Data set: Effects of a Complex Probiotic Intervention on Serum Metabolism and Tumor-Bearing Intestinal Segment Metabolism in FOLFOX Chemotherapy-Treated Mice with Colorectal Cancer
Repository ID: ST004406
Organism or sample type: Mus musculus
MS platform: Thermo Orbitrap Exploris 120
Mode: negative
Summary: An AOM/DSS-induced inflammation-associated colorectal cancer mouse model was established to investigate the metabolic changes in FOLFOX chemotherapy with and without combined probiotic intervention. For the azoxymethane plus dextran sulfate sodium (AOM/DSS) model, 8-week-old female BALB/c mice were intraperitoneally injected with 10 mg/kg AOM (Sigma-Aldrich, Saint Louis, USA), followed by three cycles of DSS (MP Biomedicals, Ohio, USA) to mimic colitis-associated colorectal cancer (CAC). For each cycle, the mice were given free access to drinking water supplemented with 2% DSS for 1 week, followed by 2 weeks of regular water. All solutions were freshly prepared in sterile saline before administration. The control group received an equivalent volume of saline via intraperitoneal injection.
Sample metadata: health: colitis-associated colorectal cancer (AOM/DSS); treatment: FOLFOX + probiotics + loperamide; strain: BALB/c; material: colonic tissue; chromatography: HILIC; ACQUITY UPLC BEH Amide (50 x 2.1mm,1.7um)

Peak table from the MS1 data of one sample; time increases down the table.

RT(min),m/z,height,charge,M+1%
3.32,897.942,2.4e5,-,-
3.32,816.931,2.4e5,-,-
3.32,116.972,2.3e5,-,-
3.32,775.441,2.2e5,-,-
3.32,804.461,2.2e5,-,-
3.32,880.902,2.1e5,-,-
3.32,554.487,2.1e5,-,-
3.32,734.928,2.0e5,-,-
3.32,794.936,1.9e5,-,-
3.32,682.444,1.9e5,-,-
3.32,734.438,1.9e5,-,-
3.32,839.901,1.8e5,-,-
3.32,782.956,1.8e5,-,-
3.32,155.032,1.6e5,-,-
3.33,820.999,1.4e6,1,24
3.33,668.975,1.2e6,-,-
3.33,615.991,1.1e6,1,11
3.33,119.016,1.1e6,-,-
3.33,715.035,1.0e6,1,22
3.33,709.976,8.4e5,-,-
3.33,663.497,8.4e5,-,-
3.33,903.002,7.8e5,-,-
3.33,778.989,7.8e5,1,33
3.33,926.963,7.4e5,1,32
3.33,634.475,5.8e5,-,-
3.33,704.498,5.2e5,-,-
3.33,745.499,5.1e5,-,-
3.33,750.978,4.8e5,-,-
3.33,291.006,4.3e5,-,-
3.33,860.992,4.1e5,-,-
3.33,884.953,4.0e5,-,-
3.33,769.461,4.0e5,-,-
3.33,173.017,4.0e5,-,-
3.33,373.009,3.9e5,-,-
3.33,553.009,3.8e5,-,-
3.33,998.012,3.5e5,-,-
3.33,985.006,3.4e5,-,-
3.33,171.027,3.3e5,-,-
3.33,575.493,3.3e5,-,-
3.33,880.485,3.2e5,-,-
3.33,255.109,3.1e5,-,-
3.33,692.517,3.1e5,-,-
3.33,687.458,3.0e5,-,-
3.33,320.996,2.8e5,-,-
3.33,729.973,2.8e5,-,-
3.33,657.496,2.6e5,-,-
3.33,966.956,2.6e5,-,-
3.33,822.977,2.6e5,-,-
3.33,763.459,2.5e5,-,-
3.33,1032.930,2.4e5,-,-
3.33,851.464,2.4e5,-,-
3.33,810.463,2.3e5,-,-
3.33,455.012,2.3e5,-,-
3.33,892.465,2.1e5,1,72
3.33,73.000,2.1e5,-,-
3.33,82.004,1.9e5,-,-
3.33,840.476,1.9e5,-,-
3.33,673.025,1.9e5,-,-
3.33,717.472,1.9e5,-,-
3.33,182.012,1.7e5,-,-
3.33,792.480,1.6e5,-,-
3.33,337.235,1.4e5,-,-
3.33,701.454,1.3e5,-,-
3.33,857.444,1.1e5,-,-
3.34,283.112,1.4e6,-,-
3.34,155.001,1.2e6,-,-
3.34,564.036,1.2e6,-,-
3.34,179.037,1.2e6,-,-
3.34,562.057,1.1e6,1,13
3.34,234.046,1.1e6,-,-
3.34,87.008,8.9e5,-,-
3.34,704.081,8.9e5,-,-
3.34,810.045,8.6e5,-,-
3.34,622.496,7.5e5,-,-
3.34,482.034,7.3e5,-,-
3.34,152.044,7.0e5,-,-
3.34,281.107,6.7e5,-,-
3.34,213.016,6.4e5,-,-
3.34,668.021,6.0e5,-,-
3.34,633.487,5.9e5,-,-
3.34,892.048,5.6e5,-,-
3.34,675.477,5.4e5,-,-
3.34,716.479,5.1e5,-,-
3.34,752.004,5.0e5,-,-
3.34,834.006,5.0e5,-,-
3.34,674.489,5.0e5,-,-
3.34,757.480,4.8e5,-,-
3.34,581.493,4.7e5,-,-
3.34,750.023,4.7e5,-,-
3.34,580.505,4.6e5,-,-
3.34,670.001,4.5e5,-,-
3.34,592.485,4.3e5,-,-
3.34,621.506,4.3e5,2,56
3.34,586.018,4.2e5,-,-
3.34,147.029,4.2e5,-,-
3.34,400.030,4.2e5,-,-
3.34,798.482,4.1e5,-,-
3.34,644.060,4.1e5,-,-
3.34,190.035,3.9e5,-,-
3.34,182.031,3.8e5,-,-
3.34,916.008,3.6e5,-,-
3.34,166.983,3.0e5,-,-
3.34,728.459,3.0e5,-,-
3.34,832.027,2.8e5,-,-
3.34,593.474,2.7e5,-,-
3.34,839.483,2.7e5,-,-
3.34,786.502,2.7e5,-,-
3.34,686.470,2.6e5,-,-
3.34,539.503,2.6e5,-,-
3.34,622.997,2.5e5,-,-
3.34,624.057,2.5e5,-,-
3.34,663.999,2.4e5,-,-
3.34,651.517,2.3e5,-,-
3.34,812.023,2.2e5,-,-
3.34,138.987,2.2e5,-,-
3.34,705.000,2.2e5,-,-
3.34,504.016,2.0e5,-,-
3.34,363.250,2.0e5,-,-
3.34,775.929,1.9e5,-,-
3.34,159.029,1.9e5,-,-
3.34,274.039,1.7e5,-,-
3.34,361.234,1.7e5,-,-
3.34,746.002,1.6e5,-,-
3.34,534.491,1.2e5,-,-
3.35,154.947,1.4e6,-,-
3.35,191.019,1.1e6,-,-
3.35,75.008,9.4e5,-,-
3.35,196.993,6.5e5,-,-
3.35,173.008,6.4e5,-,-
3.35,232.093,4.8e5,-,-
3.35,94.980,4.3e5,-,-
3.35,628.474,4.2e5,2,48
3.35,160.024,3.7e5,-,-
3.35,551.484,3.6e5,-,-
3.35,364.058,3.0e5,-,-
3.35,235.953,3.0e5,-,-
3.35,163.024,2.9e5,-,-
3.35,446.061,2.6e5,-,-
3.35,645.468,2.6e5,-,-
3.35,1008.966,2.5e5,-,-
3.35,232.978,2.5e5,-,-
3.35,282.056,2.4e5,-,-
3.35,112.987,2.3e5,-,-
3.35,727.470,2.3e5,-,-
3.35,189.066,2.0e5,-,-
3.35,904.983,1.9e5,-,-
3.35,563.465,1.7e5,-,-
3.35,675.979,1.7e5,-,-
3.35,147.946,1.5e5,-,-
3.35,528.064,1.5e5,-,-
3.35,103.035,1.2e5,-,-
3.36,155.020,8.1e5,-,-
3.36,141.004,6.0e5,-,-
3.36,659.949,5.5e5,-,-
3.36,216.098,5.0e5,-,-
3.36,669.476,4.3e5,-,-
3.36,141.029,4.0e5,-,-
3.36,712.931,3.1e5,-,-
3.36,827.919,3.0e5,1,47
3.36,116.928,2.9e5,-,-
3.36,710.478,2.8e5,-,-
3.36,233.029,2.1e5,-,-
3.36,751.478,1.9e5,-,-
3.36,740.973,1.9e5,-,-
3.36,646.458,1.4e5,-,-
3.36,100.009,1.4e5,-,-
3.36,636.491,1.1e5,-,-
3.37,191.066,9.1e5,-,-
3.37,786.919,6.8e5,-,-
3.37,618.949,6.1e5,-,-
3.37,802.951,4.3e5,-,-
3.37,131.034,3.4e5,-,-
3.37,658.971,3.1e5,-,-
3.37,681.959,2.9e5,-,-
3.37,604.466,2.2e5,-,-
3.37,693.437,2.1e5,-,-
3.37,660.452,1.8e5,-,-
3.37,578.449,1.7e5,-,-
3.37,605.456,1.3e5,-,-
3.37,851.882,1.2e5,-,-
3.37,546.974,1.2e5,-,-
3.37,682.935,1.1e5,-,-
3.39,368.975,1.2e6,1,9
3.39,651.934,6.4e5,-,-
3.39,131.046,5.7e5,-,-
3.39,434.947,5.3e5,-,-
3.39,352.944,3.7e5,-,-
3.39,483.964,3.3e5,-,-
3.39,745.917,3.2e5,-,-
3.39,548.927,2.8e5,-,-
3.39,744.909,2.3e5,-,-
3.39,495.944,2.2e5,-,-
3.39,611.434,2.0e5,-,-
3.39,687.875,1.4e5,-,-
3.39,664.416,1.3e5,-,-
3.39,652.926,1.1e5,-,-
3.40,220.118,8.9e5,-,-
3.40,286.972,7.1e5,-,-
3.40,505.471,1.9e5,-,-
3.40,347.032,1.6e5,-,-
